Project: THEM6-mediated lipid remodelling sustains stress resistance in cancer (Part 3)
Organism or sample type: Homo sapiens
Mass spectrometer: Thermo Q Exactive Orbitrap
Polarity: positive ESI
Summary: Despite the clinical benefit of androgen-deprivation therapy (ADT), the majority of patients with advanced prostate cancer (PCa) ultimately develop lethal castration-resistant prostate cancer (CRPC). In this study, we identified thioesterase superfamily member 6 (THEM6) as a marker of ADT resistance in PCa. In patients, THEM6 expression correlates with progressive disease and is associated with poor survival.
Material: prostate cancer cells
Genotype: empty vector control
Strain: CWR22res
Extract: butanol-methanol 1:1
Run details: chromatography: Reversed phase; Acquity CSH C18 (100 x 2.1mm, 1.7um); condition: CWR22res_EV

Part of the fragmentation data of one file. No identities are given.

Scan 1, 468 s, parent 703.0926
184.073,"100"

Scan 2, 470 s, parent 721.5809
184.073,"100";
305.861,"3";
364.872,"4";
721.581,"5"

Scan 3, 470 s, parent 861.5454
175.805,"29";
255.814,"30";
268.038,"28";
313.273,"62";
371.962,"29";
530.794,"28";
549.861,"31";
601.516,"100";
721.681,"28";
737.088,"28"

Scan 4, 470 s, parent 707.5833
184.073,"100";
185.076,"15"

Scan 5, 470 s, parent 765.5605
62.057,"3";
184.073,"100";
185.077,"10";
254.231,"4";
339.286,"6";
411.454,"5";
554.982,"4";
624.503,"22";
656.697,"5";
696.800,"4"

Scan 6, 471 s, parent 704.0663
184.073,"100";
185.076,"10"

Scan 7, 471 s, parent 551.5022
51.992,"21";
160.909,"29";
200.890,"24";
218.848,"32";
303.218,"28";
329.979,"26";
348.257,"33";
385.272,"30";
534.687,"27";
551.503,"100"

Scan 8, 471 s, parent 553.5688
65.919,"4";
73.048,"4";
220.034,"5";
223.246,"4";
240.769,"4";
252.270,"5";
340.320,"12";
474.945,"6";
553.565,"100"

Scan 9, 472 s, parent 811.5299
184.073,"12";
208.801,"12";
462.564,"13";
551.501,"100";
794.698,"15"

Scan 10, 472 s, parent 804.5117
101.957,"3";
117.003,"4";
184.073,"100";
213.149,"3";
256.150,"4";
439.203,"4";
459.050,"4";
583.277,"4";
597.974,"4";
706.540,"21"

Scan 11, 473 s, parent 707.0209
184.073,"100";
185.076,"8"

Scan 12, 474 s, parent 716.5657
184.073,"100";
252.269,"9";
264.267,"76";
432.128,"10";
506.493,"14";
518.493,"65";
520.505,"10";
536.503,"47";
698.550,"20";
711.353,"11"

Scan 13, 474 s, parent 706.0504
184.073,"100"

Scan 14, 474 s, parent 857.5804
100.909,"10";
112.047,"12";
212.270,"10";
293.877,"11";
578.520,"66";
579.521,"54";
580.527,"100";
614.163,"11"

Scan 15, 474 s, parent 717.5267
146.982,"16";
184.073,"100";
264.268,"24";
265.272,"22";
519.492,"33";
531.264,"7";
537.503,"19";
669.444,"10";
699.552,"10";
706.537,"12"

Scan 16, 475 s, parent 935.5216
65.059,"9";
467.828,"13";
486.026,"13";
575.918,"11";
577.515,"100";
580.143,"13";
629.875,"11"

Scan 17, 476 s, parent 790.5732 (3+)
184.073,"100";
299.063,"5";
355.070,"7";
371.103,"6";
529.230,"5";
672.825,"6";
732.562,"6";
790.573,"42";
1230.696,"6";
1429.901,"6"

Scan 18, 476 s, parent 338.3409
136.052,"19";
142.947,"100";
146.837,"22";
262.058,"22";
285.238,"25";
338.341,"96"

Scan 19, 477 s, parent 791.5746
68.021,"6";
184.073,"100";
185.076,"13";
187.834,"6";
216.244,"7";
238.078,"6";
345.995,"7";
638.343,"8"

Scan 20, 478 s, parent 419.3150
57.070,"56";
71.085,"98";
85.101,"73";
149.023,"100"

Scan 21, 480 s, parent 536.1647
122.957,"4";
149.045,"10";
167.055,"17";
239.094,"6";
250.753,"3";
281.051,"12";
299.061,"100";
359.028,"13";
415.036,"32";
503.105,"21"

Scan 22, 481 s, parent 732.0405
184.073,"100"

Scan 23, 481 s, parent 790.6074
77.949,"4";
90.083,"4";
184.073,"100";
292.013,"5";
294.021,"5";
650.484,"6";
732.548,"7"

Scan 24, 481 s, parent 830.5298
184.073,"100";
186.989,"3";
391.374,"4";
654.453,"4";
732.548,"19"

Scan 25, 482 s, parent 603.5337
59.059,"50";
59.907,"46";
92.047,"55";
135.049,"53";
220.057,"61";
307.201,"66";
312.786,"70";
323.118,"64";
366.336,"67";
603.529,"100"

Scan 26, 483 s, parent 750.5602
88.930,"5";
154.012,"5";
184.073,"100";
293.696,"6";
750.554,"24"

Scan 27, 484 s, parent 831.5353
79.967,"8";
184.073,"100";
189.174,"10";
239.154,"11";
246.150,"15";
385.832,"12";
489.376,"16";
733.545,"23"

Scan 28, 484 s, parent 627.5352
91.293,"100";
96.774,"67";
127.646,"67";
137.665,"62";
158.485,"61";
159.069,"59";
177.335,"60";
189.629,"62";
293.312,"73";
341.305,"79"

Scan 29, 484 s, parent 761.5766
184.073,"100";
185.077,"34";
186.077,"20";
263.269,"4";
286.864,"5";
328.244,"5";
356.072,"6";
513.557,"5";
686.989,"6";
761.569,"9"

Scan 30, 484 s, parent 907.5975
71.018,"9";
101.090,"13";
126.965,"12";
229.169,"12";
342.306,"23";
398.487,"15";
628.532,"43";
629.539,"38";
630.544,"100"

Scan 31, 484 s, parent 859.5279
93.002,"27";
135.018,"29";
184.073,"55";
283.018,"100";
515.336,"35";
577.521,"38";
689.857,"33";
710.786,"32";
766.344,"36";
804.060,"31"

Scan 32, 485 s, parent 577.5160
64.905,"30";
129.139,"36";
204.230,"40";
558.288,"46";
577.515,"100"

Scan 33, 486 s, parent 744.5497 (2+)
119.063,"8";
121.283,"7";
184.073,"100";
189.726,"8";
347.657,"8";
470.577,"10";
744.546,"17";
977.230,"8"

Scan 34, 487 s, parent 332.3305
50.207,"4";
51.605,"4";
52.349,"5";
55.545,"6";
62.832,"5";
66.695,"6";
76.062,"6";
149.059,"25";
217.440,"6";
332.329,"100"

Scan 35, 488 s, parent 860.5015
70.003,"8";
77.889,"8";
264.771,"8";
283.021,"9";
354.222,"9";
426.958,"10";
577.518,"100";
606.678,"11"

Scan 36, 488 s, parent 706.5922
184.073,"100";
185.076,"8"

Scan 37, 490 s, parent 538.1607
56.065,"18";
110.060,"19";
167.026,"24";
299.061,"54";
301.059,"100";
471.243,"25";
505.108,"48"

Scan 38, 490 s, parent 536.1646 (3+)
167.054,"9";
262.252,"87";
280.263,"12";
281.051,"10";
299.060,"100";
359.028,"9";
415.033,"30";
503.107,"42";
518.491,"57";
519.137,"12"

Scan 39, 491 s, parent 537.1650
167.055,"25";
262.252,"74";
263.256,"77";
282.048,"16";
299.060,"86";
300.060,"100";
347.209,"17";
416.036,"48";
504.105,"31";
519.495,"38"

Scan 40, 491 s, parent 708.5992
120.965,"7";
184.073,"100";
185.076,"33";
186.077,"31";
218.943,"9";
305.183,"5";
438.520,"5";
562.518,"6";
579.369,"6";
591.815,"6"

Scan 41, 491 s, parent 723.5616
93.866,"7";
184.073,"100";
185.077,"43";
186.078,"36";
260.314,"7";
359.257,"16";
360.260,"20";
364.264,"8";
515.948,"9";
723.552,"34"

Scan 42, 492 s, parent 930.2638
286.296,"7";
319.787,"7";
351.274,"8";
430.927,"8";
469.299,"7";
653.548,"100"

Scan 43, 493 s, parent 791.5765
184.073,"100";
185.076,"10";
606.539,"6";
649.514,"3";
650.522,"33";
791.568,"5"

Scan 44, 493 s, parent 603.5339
69.070,"40";
149.015,"59";
157.132,"61";
179.907,"53";
281.786,"58";
288.936,"55";
603.532,"100"

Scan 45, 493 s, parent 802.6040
184.073,"100";
414.919,"7";
643.359,"9";
758.572,"9"

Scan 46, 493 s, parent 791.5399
184.073,"100";
185.076,"13";
650.522,"16"

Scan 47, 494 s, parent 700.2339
252.267,"6";
264.268,"100";
282.278,"8";
355.069,"8";
371.100,"4";
502.496,"13";
504.510,"4";
520.507,"30";
682.558,"19"

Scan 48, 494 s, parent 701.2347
264.268,"100";
265.271,"79";
355.069,"14";
356.070,"18";
371.101,"10";
372.100,"9";
430.087,"10";
503.496,"16";
521.509,"45";
683.567,"26"

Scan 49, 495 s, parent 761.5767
184.073,"100";
185.076,"34";
186.077,"30";
187.080,"4";
761.573,"12"

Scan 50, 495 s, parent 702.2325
64.092,"24";
184.072,"55";
264.267,"65";
265.271,"100";
278.066,"30";
357.068,"55";
505.607,"37";
630.847,"37"

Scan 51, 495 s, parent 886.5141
70.940,"15";
113.937,"18";
196.064,"19";
283.018,"41";
354.040,"24";
482.413,"23";
503.919,"21";
603.533,"100"

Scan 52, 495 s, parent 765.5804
58.024,"10";
63.983,"9";
184.073,"100";
303.932,"13";
345.930,"11";
463.976,"14";
566.961,"16";
596.799,"12"

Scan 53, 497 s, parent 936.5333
91.873,"10";
214.755,"10";
250.832,"11";
653.549,"100"

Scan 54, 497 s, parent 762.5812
184.073,"36";
185.076,"6";
186.078,"5";
324.253,"3";
341.303,"8";
577.517,"100";
762.584,"4"

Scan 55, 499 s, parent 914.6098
71.085,"32";
71.878,"16";
113.137,"17";
210.812,"19";
542.163,"21";
637.551,"100"

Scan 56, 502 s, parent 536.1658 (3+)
262.253,"26";
299.062,"100";
415.038,"30";
503.108,"38";
518.493,"47";
592.822,"19";
627.992,"19";
825.339,"20";
867.196,"21";
1535.165,"24"

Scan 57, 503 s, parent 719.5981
149.974,"6";
184.073,"100";
185.077,"19";
186.078,"11";
308.856,"6";
473.250,"6";
489.392,"6";
578.515,"12"

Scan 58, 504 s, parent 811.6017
82.012,"12";
120.039,"11";
184.073,"100";
185.076,"19";
203.230,"13";
207.998,"35";
304.949,"15";
446.729,"16";
571.628,"15";
662.274,"19"

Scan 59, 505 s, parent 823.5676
97.101,"20";
142.094,"20";
184.073,"100";
249.105,"23";
261.972,"20";
291.998,"20";
410.393,"20";
563.535,"72";
587.953,"21";
629.711,"22"

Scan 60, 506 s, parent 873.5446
83.934,"21";
91.947,"20";
283.019,"100";
321.389,"23";
400.211,"26";
645.011,"33"
